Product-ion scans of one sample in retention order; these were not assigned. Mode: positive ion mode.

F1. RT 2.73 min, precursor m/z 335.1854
{110.071, 19.2}; {120.067, 63.9}; {124.085, 16.5}; {126.092, 13.0}; {129.104, 40.1}; {130.088, 24.1}; {136.077, 36.0}; {156.075, 14.0}; {209.106, 21.4}; {229.165, 15.7}
{235.120, 19.6}; {237.098, 20.5}; {260.190, 13.0}; {263.117, 31.2}; {266.163, 14.4}; {276.168, 16.0}; {281.127, 100.0}; {282.131, 15.3}; {292.144, 13.9}; {320.139, 36.0}
{321.140, 14.3}; {332.714, 22.7}

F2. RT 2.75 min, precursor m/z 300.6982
{110.071, 93.6}; {112.091, 73.7}; {120.080, 38.6}; {124.090, 58.2}; {129.104, 100.0}; {130.085, 37.5}; {136.077, 59.8}; {137.080, 53.4}; {138.067, 44.6}; {140.084, 34.7}
{141.102, 33.9}; {157.137, 65.3}; {185.132, 37.5}; {197.100, 52.6}; {197.132, 57.4}; {211.120, 86.0}; {237.138, 37.5}; {244.168, 71.7}; {250.097, 46.6}; {261.134, 49.0}
{268.131, 42.2}; {274.155, 43.0}

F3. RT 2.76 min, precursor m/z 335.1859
{110.073, 33.2}; {120.073, 18.6}; {129.104, 30.3}; {130.066, 28.9}; {131.069, 22.7}; {136.079, 35.2}; {141.068, 20.4}; {143.120, 24.2}; {187.092, 19.5}; {187.110, 18.2}
{188.074, 100.0}; {189.076, 30.5}; {190.082, 17.2}; {205.099, 50.0}; {209.095, 17.0}; {219.110, 18.8}; {252.122, 21.8}; {264.120, 17.7}; {265.120, 29.6}; {270.127, 37.9}
{271.135, 27.2}; {278.123, 24.0}

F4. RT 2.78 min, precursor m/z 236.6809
{110.070, 57.8}; {111.079, 52.6}; {119.047, 55.2}; {130.068, 53.4}; {136.038, 56.0}; {139.068, 53.4}; {143.072, 56.0}; {147.114, 100.0}; {168.926, 55.2}; {173.093, 59.5}
{181.927, 60.3}; {185.930, 53.4}; {187.057, 57.8}; {191.940, 58.6}; {194.849, 60.3}; {200.070, 55.2}; {200.949, 64.7}; {204.113, 66.4}; {207.043, 53.4}; {212.951, 56.0}
{223.947, 62.9}; {226.018, 55.2}

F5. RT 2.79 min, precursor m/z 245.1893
{98.031, 10.7}; {102.049, 9.2}; {103.055, 50.0}; {104.056, 12.7}; {107.053, 5.2}; {119.077, 7.4}; {120.082, 100.0}; {121.084, 8.8}; {129.103, 50.3}; {130.107, 8.5}
{139.089, 7.4}; {163.092, 7.3}; {170.012, 5.6}; {170.100, 5.7}; {176.902, 5.3}; {181.100, 8.1}; {191.081, 5.7}; {199.111, 6.0}; {206.136, 5.6}; {210.101, 5.7}
{230.067, 5.7}; {230.925, 5.7}

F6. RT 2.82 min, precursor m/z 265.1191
{103.054, 44.1}; {108.048, 25.9}; {110.073, 30.8}; {112.006, 28.0}; {112.092, 24.8}; {116.072, 50.7}; {117.090, 21.0}; {120.081, 100.0}; {121.046, 29.7}; {121.085, 35.7}
{140.001, 26.6}; {152.151, 22.4}; {154.049, 24.5}; {158.009, 20.6}; {166.026, 22.0}; {174.079, 21.0}; {179.002, 24.1}; {191.061, 22.0}; {194.083, 23.4}; {203.034, 22.4}
{206.929, 22.0}; {260.061, 21.3}

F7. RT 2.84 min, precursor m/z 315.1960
{103.056, 12.4}; {110.072, 74.2}; {111.075, 9.9}; {113.072, 15.3}; {116.090, 8.8}; {120.082, 100.0}; {129.104, 66.3}; {130.108, 12.1}; {141.104, 8.8}; {164.118, 21.1}
{166.086, 23.1}; {209.142, 74.6}; {210.146, 15.7}; {211.148, 8.3}; {237.137, 51.3}; {238.140, 9.1}; {244.171, 9.2}; {254.161, 8.6}; {256.171, 13.0}; {288.128, 8.2}
{299.247, 10.1}; {313.199, 8.8}

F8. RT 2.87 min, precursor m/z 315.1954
{102.055, 15.2}; {110.073, 48.5}; {116.069, 12.2}; {120.082, 48.8}; {129.104, 100.0}; {132.079, 13.4}; {136.075, 25.1}; {138.069, 20.5}; {147.110, 31.7}; {155.086, 16.9}
{159.093, 18.5}; {166.087, 13.1}; {171.076, 13.9}; {186.130, 12.9}; {201.116, 15.1}; {209.142, 35.8}; {225.113, 12.9}; {237.135, 12.0}; {241.138, 11.5}; {256.168, 13.8}
{263.142, 16.2}; {293.163, 20.8}

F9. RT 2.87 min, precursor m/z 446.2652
{102.054, 18.9}; {120.081, 52.2}; {126.058, 18.3}; {129.105, 65.2}; {130.089, 18.0}; {143.084, 39.2}; {171.079, 25.9}; {173.129, 43.2}; {181.060, 27.4}; {183.114, 39.4}
{188.103, 55.1}; {189.089, 19.0}; {198.089, 100.0}; {203.105, 55.6}; {216.099, 35.7}; {219.150, 20.8}; {229.120, 22.6}; {253.119, 21.1}; {261.105, 31.7}; {269.162, 19.3}
{279.144, 22.7}; {297.159, 23.3}

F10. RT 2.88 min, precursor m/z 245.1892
{91.056, 24.7}; {97.073, 54.0}; {103.055, 53.1}; {110.072, 100.0}; {120.083, 72.8}; {124.118, 27.2}; {129.105, 44.8}; {132.104, 34.3}; {139.089, 26.0}; {140.001, 33.1}
{141.042, 25.1}; {156.012, 28.9}; {160.975, 26.4}; {161.008, 31.0}; {170.064, 39.3}; {191.074, 25.5}; {192.034, 27.2}; {197.033, 25.5}; {202.122, 30.1}; {216.045, 31.4}
{219.027, 27.2}; {219.095, 31.4}

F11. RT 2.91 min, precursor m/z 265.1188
{91.054, 35.2}; {99.012, 41.3}; {104.058, 39.7}; {110.072, 73.2}; {120.083, 100.0}; {121.085, 56.4}; {129.103, 35.2}; {134.947, 35.7}; {136.992, 35.7}; {141.042, 37.4}
{146.061, 40.2}; {160.097, 47.5}; {167.013, 34.1}; {170.015, 35.2}; {170.067, 41.3}; {194.067, 36.3}; {196.027, 35.7}; {224.048, 34.1}; {227.892, 44.1}; {239.049, 36.9}
{248.118, 50.8}; {261.031, 39.1}

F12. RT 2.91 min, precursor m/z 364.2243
{99.094, 42.2}; {110.069, 63.5}; {118.087, 43.8}; {120.083, 42.5}; {129.104, 100.0}; {130.088, 46.7}; {136.077, 62.8}; {141.103, 93.7}; {147.115, 40.9}; {155.086, 37.5}
{157.131, 40.6}; {182.083, 49.2}; {187.069, 36.2}; {218.153, 41.3}; {240.131, 41.6}; {248.087, 40.0}; {256.133, 35.5}; {264.132, 40.0}; {284.128, 83.2}; {307.683, 60.0}
{308.185, 38.4}; {332.238, 43.8}

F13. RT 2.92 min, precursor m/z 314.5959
{110.070, 48.6}; {113.073, 27.3}; {120.081, 93.9}; {126.051, 34.9}; {129.105, 100.0}; {130.086, 28.1}; {132.104, 36.0}; {136.077, 53.2}; {147.113, 50.0}; {183.116, 36.0}
{197.127, 31.3}; {217.155, 37.8}; {226.120, 42.5}; {226.154, 34.5}; {234.105, 30.6}; {254.156, 32.7}; {260.201, 36.3}; {269.123, 43.5}; {276.035, 27.3}; {279.143, 39.6}
{286.043, 33.1}; {296.914, 56.1}

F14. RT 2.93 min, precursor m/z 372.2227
{110.071, 7.5}; {115.087, 6.8}; {120.081, 28.3}; {129.104, 84.6}; {130.108, 7.2}; {157.135, 7.8}; {159.111, 7.1}; {166.089, 10.0}; {173.130, 100.0}; {174.134, 12.6}
{186.126, 17.8}; {201.126, 10.6}; {203.068, 9.0}; {215.143, 8.0}; {217.058, 6.6}; {229.157, 43.1}; {240.140, 11.4}; {244.168, 7.4}; {251.154, 7.3}; {267.106, 7.5}
{297.159, 7.5}; {339.186, 6.9}

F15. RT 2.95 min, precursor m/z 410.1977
{102.056, 12.8}; {116.070, 13.3}; {120.080, 27.7}; {129.104, 54.3}; {136.077, 46.9}; {138.092, 15.9}; {141.105, 23.9}; {156.104, 24.0}; {165.056, 22.6}; {169.135, 12.9}
{183.112, 15.0}; {187.058, 11.8}; {189.088, 12.2}; {197.136, 15.8}; {201.126, 100.0}; {202.129, 21.7}; {203.128, 16.2}; {213.087, 13.7}; {271.155, 11.9}; {272.139, 13.5}
{369.151, 12.4}; {386.186, 20.2}

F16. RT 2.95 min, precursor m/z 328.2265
{98.059, 42.5}; {110.072, 100.0}; {113.070, 36.5}; {120.081, 69.4}; {129.103, 86.1}; {136.078, 38.5}; {145.064, 44.4}; {147.121, 29.8}; {173.132, 33.3}; {177.082, 54.0}
{196.040, 37.3}; {213.086, 29.8}; {215.142, 96.4}; {216.143, 41.7}; {220.042, 45.6}; {221.929, 30.6}; {229.157, 55.6}; {243.082, 39.7}; {245.895, 36.9}; {251.032, 29.4}
{269.138, 50.4}; {289.135, 31.3}

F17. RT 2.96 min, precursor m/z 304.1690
{88.042, 43.0}; {98.027, 48.3}; {110.072, 86.0}; {111.058, 40.1}; {118.067, 52.9}; {120.080, 87.2}; {127.100, 45.9}; {129.104, 91.8}; {130.065, 58.2}; {131.075, 42.4}
{134.052, 43.6}; {143.120, 41.3}; {144.082, 72.7}; {146.062, 100.0}; {150.025, 44.2}; {160.096, 46.5}; {180.061, 41.3}; {188.074, 89.0}; {188.976, 46.5}; {189.074, 54.6}
{210.067, 44.2}; {293.050, 40.7}

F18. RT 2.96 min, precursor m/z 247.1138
{102.037, 66.5}; {103.055, 41.8}; {110.073, 50.0}; {113.070, 47.9}; {116.017, 44.5}; {118.950, 56.8}; {119.071, 45.2}; {120.084, 43.1}; {130.090, 41.1}; {140.004, 100.0}
{144.085, 46.6}; {147.921, 49.3}; {149.059, 45.2}; {155.997, 47.9}; {156.039, 47.3}; {164.068, 43.8}; {171.083, 44.5}; {188.074, 43.1}; {194.949, 66.5}; {213.077, 54.8}
{236.033, 47.3}; {239.942, 43.1}

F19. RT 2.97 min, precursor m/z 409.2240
{110.073, 19.6}; {120.082, 35.7}; {129.104, 90.4}; {132.103, 60.0}; {182.085, 22.4}; {183.119, 18.8}; {185.091, 18.8}; {186.126, 100.0}; {195.078, 23.4}; {197.133, 28.4}
{201.127, 60.6}; {213.091, 35.2}; {215.140, 24.3}; {231.100, 65.0}; {241.084, 26.5}; {286.146, 20.9}; {297.162, 25.8}; {298.154, 18.3}; {315.133, 18.7}; {315.172, 21.3}
{320.672, 18.6}; {382.249, 18.8}

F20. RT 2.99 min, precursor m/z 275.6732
{110.073, 100.0}; {119.051, 11.6}; {120.082, 36.5}; {129.103, 15.4}; {132.103, 10.7}; {136.076, 21.9}; {152.955, 21.6}; {162.104, 14.8}; {163.106, 10.7}; {164.081, 10.8}
{166.063, 28.9}; {181.110, 20.8}; {182.113, 10.7}; {207.125, 53.4}; {208.127, 11.3}; {209.106, 39.4}; {213.925, 11.3}; {235.074, 12.6}; {235.121, 58.0}; {236.121, 13.3}
{261.093, 12.2}; {269.124, 12.3}

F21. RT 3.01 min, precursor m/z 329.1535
{110.071, 21.8}; {115.051, 8.7}; {119.050, 22.8}; {120.081, 33.6}; {121.086, 10.0}; {129.105, 19.4}; {130.053, 9.4}; {130.067, 10.7}; {130.109, 11.8}; {136.077, 100.0}
{137.081, 11.5}; {141.071, 8.1}; {156.084, 11.5}; {179.070, 11.3}; {195.087, 7.8}; {209.124, 7.4}; {212.079, 7.8}; {223.043, 8.7}; {227.076, 8.3}; {252.109, 9.0}
{254.124, 8.4}; {268.175, 8.4}

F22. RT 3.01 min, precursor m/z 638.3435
{187.109, 27.3}; {215.141, 29.2}; {346.153, 18.5}; {419.172, 17.6}; {429.691, 21.9}; {438.673, 17.8}; {456.304, 18.1}; {482.408, 21.6}; {508.318, 19.5}; {519.263, 20.0}
{545.271, 23.0}; {548.235, 22.3}; {551.282, 22.3}; {559.772, 17.8}; {593.276, 21.9}; {612.253, 18.3}; {615.834, 20.7}; {616.780, 18.5}; {620.289, 20.7}; {635.376, 23.3}
{636.298, 30.6}; {638.345, 100.0}

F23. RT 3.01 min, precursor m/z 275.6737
{110.073, 55.9}; {120.080, 100.0}; {127.087, 49.5}; {129.104, 76.6}; {130.104, 38.8}; {148.042, 40.4}; {159.092, 55.9}; {162.938, 38.8}; {163.118, 50.0}; {166.065, 59.6}
{181.026, 42.0}; {181.111, 46.8}; {193.064, 38.3}; {198.956, 38.8}; {203.096, 39.4}; {211.153, 38.3}; {221.106, 44.1}; {230.955, 47.9}; {235.123, 42.0}; {236.124, 55.3}
{241.016, 37.8}; {253.170, 47.9}

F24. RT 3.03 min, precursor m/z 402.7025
{120.082, 66.5}; {121.086, 32.5}; {129.104, 86.2}; {132.099, 46.1}; {143.121, 30.6}; {156.081, 50.1}; {159.078, 62.3}; {166.091, 35.2}; {171.114, 41.6}; {173.131, 29.0}
{187.145, 66.0}; {189.127, 100.0}; {191.053, 28.7}; {197.129, 29.2}; {215.141, 39.9}; {217.123, 31.6}; {233.155, 32.5}; {235.122, 32.3}; {254.153, 41.1}; {272.164, 38.5}
{297.129, 34.2}; {346.138, 26.1}

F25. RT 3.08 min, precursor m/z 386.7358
{102.056, 25.5}; {110.072, 33.3}; {120.082, 47.8}; {129.102, 39.2}; {130.068, 32.2}; {132.102, 17.2}; {156.103, 24.5}; {157.096, 25.3}; {198.140, 25.1}; {201.126, 100.0}
{212.138, 20.3}; {215.139, 28.2}; {216.103, 20.0}; {229.124, 22.2}; {229.159, 60.1}; {230.162, 22.3}; {231.121, 23.8}; {257.156, 19.2}; {279.082, 24.0}; {314.129, 26.6}
{353.211, 18.9}; {379.147, 23.8}

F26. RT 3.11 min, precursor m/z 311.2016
{107.059, 47.0}; {110.072, 52.3}; {120.081, 60.1}; {129.103, 83.4}; {136.075, 100.0}; {147.119, 28.6}; {166.065, 35.7}; {166.092, 48.4}; {175.090, 27.6}; {184.089, 25.4}
{189.025, 25.8}; {201.130, 37.5}; {211.126, 42.0}; {225.059, 28.3}; {226.112, 28.3}; {228.148, 28.6}; {235.121, 28.6}; {236.098, 27.9}; {244.056, 26.1}; {266.133, 28.6}
{269.080, 26.1}; {290.915, 27.9}

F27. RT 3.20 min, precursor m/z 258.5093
{112.088, 34.0}; {113.010, 33.6}; {118.067, 27.7}; {120.083, 100.0}; {124.975, 29.0}; {154.022, 27.7}; {182.172, 27.7}; {194.910, 27.7}; {196.084, 28.1}; {200.928, 28.6}
{201.118, 55.0}; {206.920, 41.2}; {215.069, 29.8}; {216.940, 31.1}; {218.936, 44.1}; {236.952, 62.6}; {237.958, 31.5}; {242.057, 28.6}; {242.187, 29.0}; {243.086, 58.4}
{252.956, 47.9}; {254.953, 44.1}

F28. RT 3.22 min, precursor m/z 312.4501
{110.073, 63.0}; {112.088, 23.2}; {120.082, 18.4}; {129.103, 89.3}; {136.077, 16.6}; {141.065, 12.0}; {155.082, 49.0}; {156.079, 100.0}; {157.109, 43.5}; {183.150, 26.2}
{187.071, 18.4}; {200.140, 10.8}; {215.143, 12.9}; {225.172, 34.7}; {231.124, 21.1}; {242.199, 58.3}; {269.211, 36.4}; {270.194, 58.1}; {271.202, 12.3}; {284.126, 36.1}
{284.174, 14.8}; {285.133, 16.2}

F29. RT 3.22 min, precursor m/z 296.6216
{103.059, 13.0}; {120.081, 100.0}; {121.086, 24.8}; {130.064, 11.6}; {146.102, 18.0}; {166.090, 15.8}; {176.068, 11.3}; {180.083, 13.1}; {186.115, 11.0}; {201.082, 14.3}
{201.121, 11.6}; {205.103, 11.6}; {212.874, 11.0}; {214.922, 14.1}; {220.083, 12.5}; {229.155, 15.1}; {233.932, 11.5}; {235.041, 11.0}; {236.119, 15.6}; {260.100, 11.8}
{268.923, 11.8}; {289.091, 12.6}

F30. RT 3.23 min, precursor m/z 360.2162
{110.073, 4.6}; {116.030, 3.9}; {132.103, 5.8}; {136.076, 3.9}; {138.089, 4.0}; {142.112, 5.0}; {143.120, 8.7}; {156.104, 4.0}; {171.115, 4.3}; {183.116, 14.8}
{184.102, 4.4}; {195.118, 5.0}; {201.126, 100.0}; {202.129, 20.8}; {203.123, 4.4}; {215.142, 8.1}; {217.135, 6.8}; {228.134, 5.7}; {229.124, 4.3}; {230.118, 6.1}
{245.189, 6.2}; {349.132, 4.0}

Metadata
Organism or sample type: Homo sapiens
Mass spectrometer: maXis
Sample: material: sputum; method: Bruker maXis qTOF, positive mode, LC-MS/MS; clinical group: cystic fibrosis; extract: ethyl acetate then methanol
Study: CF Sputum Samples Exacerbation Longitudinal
